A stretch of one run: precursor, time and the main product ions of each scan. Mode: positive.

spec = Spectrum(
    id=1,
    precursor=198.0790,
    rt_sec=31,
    mzs=np.array([87.0785,96.0429,97.0469,101.0599,114.0640,127.0567,137.0551,138.0583,139.0610,152.0797,153.0906,158.0853,163.0830,176.0135,177.0540,180.0692,194.9409,196.0952,198.0807]),
    intensities=np.array([7,6,7,4,3,7,7,13,6,11,6,4,5,5,5,4,6,8,100])
)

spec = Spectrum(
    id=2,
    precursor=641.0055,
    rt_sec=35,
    mzs=np.array([182.0464,227.0228,255.0419,268.0493,290.0906,292.0274,310.9210,312.0993,313.9296,327.8971,331.1059,333.0608,336.1084,343.1606,373.9686,389.0459,429.2179,433.0075,469.9775,472.8364,493.3321,513.9051,577.8612,592.9951,600.0087,602.0203,638.1594,641.0018]),
    intensities=np.array([57,62,45,38,40,29,50,33,48,36,45,33,59,60,40,57,43,38,34,36,33,34,36,33,31,100,33,64])
)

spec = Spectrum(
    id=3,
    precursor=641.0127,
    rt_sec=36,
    mzs=np.array([228.9059,269.9282,304.9676,307.0619,340.1081,356.9959,366.7795,393.9623,475.9679,478.5425,479.9898,484.0148,507.9290,511.8865,559.7074,578.4025,602.0237,603.0269,606.8525,622.0361,641.0143]),
    intensities=np.array([39,37,30,29,22,43,22,33,25,28,43,42,29,29,24,34,79,41,29,29,100])
)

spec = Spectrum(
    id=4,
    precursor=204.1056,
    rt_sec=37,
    mzs=np.array([149.1370,150.9707,158.1002,187.0994,190.0518,193.0406,204.1028]),
    intensities=np.array([13,8,7,20,11,11,100])
)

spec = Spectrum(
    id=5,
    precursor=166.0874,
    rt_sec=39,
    mzs=np.array([84.9597,111.0434,116.9667,120.0805,121.0824,124.0893,125.9875,131.0496,143.9990,145.0357,149.0627,156.9977,162.0087,166.0872]),
    intensities=np.array([20,3,3,100,7,4,5,7,8,3,3,3,4,46])
)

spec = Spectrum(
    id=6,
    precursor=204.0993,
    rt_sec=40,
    mzs=np.array([100.9656,101.0170,107.0482,149.9837,158.0818,175.1855,176.0986,180.9828,181.9515,186.0964,187.1012,194.9668]),
    intensities=np.array([71,71,85,59,94,68,88,50,62,68,79,100])
)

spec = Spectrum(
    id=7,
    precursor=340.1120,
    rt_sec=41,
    mzs=np.array([102.0569,133.9910,145.0089,176.0723,182.0143,189.0832,214.1460,236.9109,279.0227,282.2056,283.1435,298.0768,299.0179,311.0437,320.0939,321.0343,333.9757,335.1955,336.8997,338.0932,338.2077,340.1120]),
    intensities=np.array([14,10,7,7,7,8,8,7,8,9,6,13,5,8,6,7,6,7,6,13,5,100])
)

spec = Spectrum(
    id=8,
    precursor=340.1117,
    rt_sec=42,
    mzs=np.array([115.0740,133.9971,140.1431,141.0472,172.1129,191.1232,197.0446,222.9092,223.0774,228.1390,229.0968,236.1242,237.0854,247.0836,264.0661,284.0926,284.9856,300.0755,308.0876,321.1186,322.1441,323.1738,324.1613,334.0220,340.1136]),
    intensities=np.array([7,8,7,8,7,7,6,5,9,5,11,6,5,5,4,7,5,6,7,9,9,9,5,7,100])
)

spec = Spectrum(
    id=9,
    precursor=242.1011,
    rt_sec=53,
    mzs=np.array([112.0741,138.0941,144.0687,150.1259,192.0858,195.1225,196.0013,197.1664,197.9753,198.1185,219.0468,224.9159,225.1287,230.9411,233.0878,240.1337,242.1020]),
    intensities=np.array([6,7,6,7,5,4,10,9,7,6,5,5,9,6,4,5,100])
)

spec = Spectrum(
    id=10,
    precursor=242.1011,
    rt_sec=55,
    mzs=np.array([128.0689,169.0764,174.0318,201.9773,214.1035,215.0161,220.0301,223.0620,224.0801,242.1017]),
    intensities=np.array([7,6,4,4,9,6,5,7,8,100])
)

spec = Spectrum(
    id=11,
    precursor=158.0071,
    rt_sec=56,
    mzs=np.array([78.9947,89.0614,97.9463,106.9910,108.9388,111.0550,113.9655,114.9693,116.9836,125.0028,128.9469,133.0460,133.9487,143.9820,145.0607,151.9605,158.0035]),
    intensities=np.array([7,6,8,34,4,9,9,10,11,100,14,7,6,5,7,5,18])
)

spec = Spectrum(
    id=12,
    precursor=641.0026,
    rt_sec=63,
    mzs=np.array([160.0166,274.0584,286.9382,288.9300,318.9645,325.1301,329.9590,351.0012,352.9477,356.9682,389.9826,406.9125,413.9866,440.0375,459.9809,499.7844,507.4219,522.0640,531.8459,543.7820,559.1232,561.9960,601.9656,602.0284,602.0726,603.0308,630.1053,641.0032]),
    intensities=np.array([18,29,23,30,33,22,29,24,27,39,20,21,30,43,20,21,31,19,31,33,19,34,22,68,36,23,23,100])
)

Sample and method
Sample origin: Homo sapiens
Instrument: maXis impact HD
Study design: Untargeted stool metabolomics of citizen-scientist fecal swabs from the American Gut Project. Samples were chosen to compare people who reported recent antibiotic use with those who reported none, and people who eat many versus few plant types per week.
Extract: 90% ethanol-water
Material: stool (fecal swab)
Method: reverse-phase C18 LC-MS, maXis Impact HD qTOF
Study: American Gut Phase 1 - Metabolomics
Keywords: human, stool, fecal, metabolome
MassIVE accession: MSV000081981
